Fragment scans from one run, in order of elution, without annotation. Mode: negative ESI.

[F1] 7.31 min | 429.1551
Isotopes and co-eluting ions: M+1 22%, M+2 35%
161.8938 [0.10], 162.8930 [1.00], 283.2643 [0.05], 429.1553 [0.83]

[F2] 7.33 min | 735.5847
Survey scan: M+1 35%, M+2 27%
59.9569 [0.11], 215.9980 [1.00], 395.1388 [0.10], 538.9467 [0.10], 566.0154 [0.11], 651.5038 [0.09]

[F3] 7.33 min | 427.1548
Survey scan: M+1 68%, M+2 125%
159.8934 [0.17], 160.8922 [1.00], 216.0203 [0.08], 427.1549 [0.93]

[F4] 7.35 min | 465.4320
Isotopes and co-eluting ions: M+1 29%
60.9292 [0.03], 96.9589 [0.03], 102.9480 [0.01], 125.8722 [0.01], 146.9385 [0.01], 337.1859 [0.01], 364.9890 [0.01], 376.9832 [0.01], 424.9956 [0.01], 465.4320 [1.00]

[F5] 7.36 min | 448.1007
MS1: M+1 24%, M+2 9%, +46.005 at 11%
162.8386 [0.07], 164.8357 [1.00], 448.1012 [0.40]

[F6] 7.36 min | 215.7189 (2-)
125.8724 [1.00], 126.8809 [0.07], 157.8625 [0.30], 166.9925 [0.04], 194.9877 [0.08], 217.2501 [0.13]

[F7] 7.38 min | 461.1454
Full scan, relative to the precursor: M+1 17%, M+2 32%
161.8936 [0.06], 162.8929 [0.69], 420.9934 [0.07], 429.1554 [1.00], 440.9933 [0.12]

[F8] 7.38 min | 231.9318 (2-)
99.9249 [0.93], 100.9327 [0.35], 115.9199 [0.63], 116.9277 [0.49], 127.8694 [0.41], 142.9433 [0.35], 143.9515 [0.48], 175.9414 [1.00], 186.9339 [0.46], 187.9417 [0.62]

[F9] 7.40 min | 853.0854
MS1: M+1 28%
101.9010 [0.06], 102.0169 [0.05], 206.0998 [0.05], 213.0157 [0.10], 216.2010 [0.43], 216.2270 [0.14], 277.2180 [0.07], 853.0886 [1.00]

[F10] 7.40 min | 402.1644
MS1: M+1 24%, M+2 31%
99.9248 [0.60], 100.9325 [0.06], 115.9197 [0.12], 116.9275 [0.14], 118.8989 [0.61], 119.9068 [0.08], 134.8940 [0.08], 135.9017 [0.30], 366.1871 [0.50], 402.1645 [1.00]

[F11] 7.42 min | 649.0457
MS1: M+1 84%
213.0141 [0.03], 215.1571 [0.05], 215.1832 [0.17], 347.0118 [0.02], 387.0240 [0.03], 435.0237 [0.21], 521.0231 [0.02], 580.0540 [0.02], 629.0403 [0.03], 649.0462 [1.00]

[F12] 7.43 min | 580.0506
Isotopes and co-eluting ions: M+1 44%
60.9297 [0.02], 76.0840 [0.01], 367.0361 [0.09], 373.6582 [0.01], 471.0210 [0.01], 491.0485 [0.01], 540.0381 [0.01], 559.0373 [0.02], 560.0444 [0.02], 580.0502 [1.00]

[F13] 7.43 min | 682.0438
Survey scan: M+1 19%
60.9260 [0.09], 143.0106 [0.19], 165.8249 [0.04], 213.0144 [0.36], 229.0098 [0.06], 239.0109 [0.06], 453.0344 [1.00], 650.0507 [0.07], 682.0471 [0.43]

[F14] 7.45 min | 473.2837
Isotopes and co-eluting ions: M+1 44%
160.8422 [0.02], 162.8387 [0.30], 163.8387 [0.02], 164.8355 [0.06], 205.1596 [0.04], 219.0105 [0.05], 457.2496 [0.02], 473.2837 [1.00]

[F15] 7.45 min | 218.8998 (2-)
160.8416 [1.00], 170.9875 [0.05], 174.9893 [0.12], 178.9925 [0.07], 190.9922 [0.04], 198.9817 [0.07], 198.9992 [0.09]

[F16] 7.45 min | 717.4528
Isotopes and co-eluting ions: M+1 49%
60.9271 [0.14], 60.9302 [0.22], 162.8383 [0.14], 275.2022 [1.00], 277.2180 [0.96], 475.8406 [0.12]

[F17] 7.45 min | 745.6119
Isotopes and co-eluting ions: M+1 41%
54.2928 [0.28], 60.9265 [1.00], 64.7611 [0.31], 141.5684 [0.35], 639.6109 [0.34], 701.6277 [0.47]

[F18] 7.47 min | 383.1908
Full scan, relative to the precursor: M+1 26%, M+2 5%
83.0493 [0.11], 84.9378 [0.09], 99.9249 [0.43], 100.9327 [0.15], 115.9199 [0.18], 116.9277 [0.93], 353.1801 [0.04], 371.1903 [0.04], 383.1900 [1.00]

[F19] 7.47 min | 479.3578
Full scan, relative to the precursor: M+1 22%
218.7652 [0.02], 218.9828 [0.09], 337.1868 [0.03], 352.7737 [0.02], 458.9909 [0.03], 479.3568 [1.00]

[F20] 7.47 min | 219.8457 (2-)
160.8416 [0.59], 201.8345 [0.03], 219.8455 [1.00]

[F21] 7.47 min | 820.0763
78.9580 [0.07], 150.0759 [0.05], 168.0434 [0.08], 224.0695 [0.07], 275.2027 [1.00], 277.2178 [0.83], 445.8481 [0.05], 547.3299 [0.06], 760.4869 [0.08], 820.0762 [0.12]

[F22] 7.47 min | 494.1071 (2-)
184.8763 [0.13], 202.8867 [0.12], 204.8391 [0.26], 204.8841 [0.09], 215.5385 [0.60], 220.8536 [0.45], 222.8505 [1.00], 456.1332 [0.29], 458.1303 [0.67], 494.1086 [0.19]

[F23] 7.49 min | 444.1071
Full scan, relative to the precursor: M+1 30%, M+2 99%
160.8416 [1.00], 444.1068 [0.36]

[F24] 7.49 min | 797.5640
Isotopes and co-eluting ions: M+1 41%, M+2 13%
60.9255 [0.13], 84.0100 [0.07], 148.8685 [0.06], 248.1611 [0.06], 251.8022 [0.06], 283.2648 [1.00], 348.0333 [0.06], 523.2846 [0.07], 701.4604 [0.14], 797.5666 [0.40]

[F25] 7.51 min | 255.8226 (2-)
219.8455 [1.00]

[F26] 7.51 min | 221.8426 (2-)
162.8386 [0.27], 176.8367 [0.03], 203.8316 [0.03], 204.8831 [0.01], 221.8425 [1.00]

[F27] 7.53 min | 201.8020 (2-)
159.8932 [0.09], 164.8357 [0.90], 166.8328 [0.28], 201.8019 [1.00], 219.8457 [0.04]

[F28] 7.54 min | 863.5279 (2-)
215.5849 [1.00], 367.0145 [0.12], 435.0174 [0.30], 458.3320 [0.10], 649.0443 [0.12], 650.0486 [0.13], 835.6740 [0.10], 1316.0526 [0.12], 1637.0559 [0.10], 1647.0509 [0.10]

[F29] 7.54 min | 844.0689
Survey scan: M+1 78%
60.0087 [0.11], 72.9218 [0.11], 215.9168 [0.16], 215.9420 [1.00], 219.9877 [0.12], 417.2874 [0.15], 793.5220 [0.12]

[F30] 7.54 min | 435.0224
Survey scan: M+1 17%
79.9873 [0.01], 88.9550 [0.01], 215.9318 [0.05], 249.7632 [0.01], 327.0052 [0.02], 347.0119 [0.02], 374.9909 [0.01], 395.0053 [0.01], 415.0117 [0.02], 435.0235 [1.00]

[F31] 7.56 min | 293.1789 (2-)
96.9592 [0.46], 218.6808 [0.04], 244.9834 [0.02], 252.9880 [0.04], 272.9980 [0.06], 293.1799 [1.00]

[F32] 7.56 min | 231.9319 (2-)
99.9249 [0.95], 100.9328 [0.37], 115.9198 [0.70], 116.9276 [0.48], 127.8693 [0.58], 142.9439 [0.41], 143.9515 [0.46], 175.9413 [1.00], 186.9345 [0.48], 187.9417 [0.59]

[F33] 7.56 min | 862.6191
60.9281 [1.00], 67.9640 [0.51], 116.1401 [0.45], 213.0139 [0.90], 464.0543 [0.49], 532.8010 [0.52], 561.3723 [0.48], 702.1451 [0.47], 702.2731 [0.81]

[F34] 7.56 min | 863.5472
60.9250 [1.00], 213.0143 [0.67], 217.2148 [0.38], 702.2270 [0.93]

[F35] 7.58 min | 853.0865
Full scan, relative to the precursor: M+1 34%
60.0429 [0.12], 60.9309 [0.22], 133.8827 [0.11], 213.0132 [0.14], 351.7141 [0.11], 379.0044 [0.12], 400.6518 [0.13], 486.4539 [0.11], 701.5267 [0.21], 853.0912 [1.00]

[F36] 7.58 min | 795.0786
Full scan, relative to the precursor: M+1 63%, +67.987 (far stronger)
60.9030 [0.14], 213.0146 [0.14], 215.7484 [1.00], 215.7755 [0.56], 293.2666 [0.14], 386.0859 [0.15], 433.6735 [0.14], 795.0817 [0.41]

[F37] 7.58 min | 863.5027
60.9342 [0.91], 60.9372 [0.56], 98.0910 [0.41], 213.0148 [0.66], 368.3086 [0.43], 710.1166 [0.72], 710.2445 [1.00]

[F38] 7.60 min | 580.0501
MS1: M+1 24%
60.9293 [0.02], 119.0035 [0.01], 164.8610 [0.01], 301.0819 [0.01], 367.0358 [0.08], 471.0249 [0.01], 491.0471 [0.02], 559.0397 [0.01], 560.0446 [0.02], 580.0501 [1.00]

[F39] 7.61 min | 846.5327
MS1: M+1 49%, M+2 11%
60.9304 [0.30], 65.0521 [0.20], 84.9408 [0.18], 275.2021 [1.00], 303.2335 [0.86], 485.7032 [0.22], 507.0059 [0.22], 613.2900 [0.17], 641.0088 [0.19], 702.3353 [0.27]

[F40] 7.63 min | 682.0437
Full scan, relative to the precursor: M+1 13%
73.0749 [0.04], 92.9945 [0.04], 143.0103 [0.18], 213.0149 [0.37], 218.9968 [0.15], 229.0105 [0.05], 376.4017 [0.04], 453.0340 [1.00], 650.0544 [0.10], 682.0435 [0.55]

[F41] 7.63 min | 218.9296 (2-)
158.8922 [0.12], 160.8415 [1.00], 170.9873 [0.14], 174.9892 [0.35], 178.9927 [0.22], 190.9921 [0.13], 198.9819 [0.16], 199.0003 [0.22], 201.8342 [0.28], 201.8795 [0.12]

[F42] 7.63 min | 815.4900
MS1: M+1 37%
60.0248 [0.33], 60.9287 [0.92], 79.0093 [0.38], 86.0531 [0.43], 123.0161 [0.42], 248.0716 [0.38], 277.2183 [1.00], 327.2328 [0.62], 472.1739 [0.47], 702.1353 [0.87]

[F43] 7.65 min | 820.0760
60.9280 [0.20], 60.9380 [0.18], 275.2021 [0.32], 277.2183 [0.36], 293.1351 [0.13], 301.7046 [0.41], 398.7000 [0.14], 423.8691 [0.14], 701.6346 [0.15], 820.0706 [1.00]

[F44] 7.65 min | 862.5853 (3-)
218.9859 [0.57], 219.0116 [1.00]

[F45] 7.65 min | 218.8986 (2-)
132.9896 [0.21], 160.8417 [1.00], 170.9870 [0.20], 174.9899 [0.47], 178.9925 [0.42], 190.9925 [0.21], 198.9811 [0.47], 199.0008 [0.35], 201.8349 [0.33], 216.3962 [0.55]

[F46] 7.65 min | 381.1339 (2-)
60.7048 [0.06], 96.9591 [0.09], 154.0534 [0.10], 208.0760 [0.08], 216.3812 [0.15], 216.4082 [0.15], 240.0658 [0.10], 340.9872 [0.16], 360.9991 [0.13], 381.1350 [1.00]

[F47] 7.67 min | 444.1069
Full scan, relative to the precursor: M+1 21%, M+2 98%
160.8416 [1.00], 216.1268 [0.05], 216.1531 [0.09], 444.1066 [0.42]

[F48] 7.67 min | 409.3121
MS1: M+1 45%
60.9289 [0.02], 60.9319 [0.02], 125.8727 [0.02], 126.8807 [0.02], 176.8036 [0.01], 216.1804 [0.01], 320.9988 [0.02], 368.9828 [0.03], 388.9868 [0.02], 409.3121 [1.00]

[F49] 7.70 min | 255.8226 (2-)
219.8455 [1.00]

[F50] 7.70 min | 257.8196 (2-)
219.8455 [0.47], 221.8425 [1.00]

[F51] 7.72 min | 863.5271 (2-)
215.5772 [1.00], 215.6032 [0.54], 301.6609 [0.24], 367.0180 [0.19], 435.0203 [0.36], 440.4818 [0.16], 1714.5005 [0.18]

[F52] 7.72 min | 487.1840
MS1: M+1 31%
60.9287 [0.08], 60.9319 [0.11], 73.0397 [0.68], 85.0401 [0.08], 173.0581 [0.11], 180.1296 [0.06], 180.9392 [0.07], 259.1070 [1.00], 366.9850 [0.06], 487.1828 [0.70]

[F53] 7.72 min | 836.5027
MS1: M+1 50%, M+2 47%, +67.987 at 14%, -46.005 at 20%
60.9294 [0.49], 64.9630 [0.19], 90.0400 [0.18], 154.1632 [0.17], 162.1940 [0.18], 168.0430 [0.21], 277.2179 [1.00], 301.2183 [0.65], 701.3868 [0.27]

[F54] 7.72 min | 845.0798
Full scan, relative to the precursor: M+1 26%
60.9276 [0.90], 245.2511 [0.40], 250.7502 [0.46], 301.7042 [1.00], 347.2595 [0.43], 701.7401 [0.82]

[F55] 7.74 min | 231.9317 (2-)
99.9248 [1.00], 100.9325 [0.35], 115.9200 [0.56], 116.9278 [0.46], 127.8693 [0.33], 142.9433 [0.39], 143.9516 [0.49], 175.9415 [0.88], 186.9340 [0.49], 187.9418 [0.59]

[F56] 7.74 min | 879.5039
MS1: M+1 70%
74.0752 [0.40], 78.9577 [0.45], 83.9643 [0.40], 241.0110 [1.00], 277.2181 [0.84], 303.2339 [0.49], 314.8192 [0.40], 641.4014 [0.46], 701.8511 [0.79], 879.4979 [0.70]

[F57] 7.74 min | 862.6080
60.9262 [1.00], 134.1011 [0.30], 213.0147 [0.65], 395.0124 [0.34], 543.7084 [0.41], 548.2900 [0.35]

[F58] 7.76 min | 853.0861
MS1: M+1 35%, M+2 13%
60.9303 [0.39], 78.9580 [0.23], 107.9427 [0.16], 136.8509 [0.14], 152.9962 [0.31], 213.0143 [0.23], 301.2176 [0.14], 307.0519 [0.14], 702.4747 [0.25], 853.0932 [1.00]

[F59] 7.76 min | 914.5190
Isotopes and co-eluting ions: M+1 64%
91.0399 [0.18], 95.0031 [0.18], 112.9848 [1.00], 271.2917 [0.18], 281.2492 [0.35], 481.0008 [0.26], 697.8166 [0.21], 712.1812 [0.77]

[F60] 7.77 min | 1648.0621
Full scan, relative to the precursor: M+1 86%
129.9690 [0.21], 137.1662 [0.25], 141.9048 [0.21], 153.5997 [0.25], 219.4900 [1.00], 277.2151 [0.67], 301.2150 [0.39], 931.6027 [0.28], 1594.3588 [0.29], 1598.3145 [0.28]

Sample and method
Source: Danio rerio
MS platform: Thermo Q Exactive HF-X Orbitrap
Time: 4 weeks
Material: muscle
Method: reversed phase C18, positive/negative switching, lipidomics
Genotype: wild type
This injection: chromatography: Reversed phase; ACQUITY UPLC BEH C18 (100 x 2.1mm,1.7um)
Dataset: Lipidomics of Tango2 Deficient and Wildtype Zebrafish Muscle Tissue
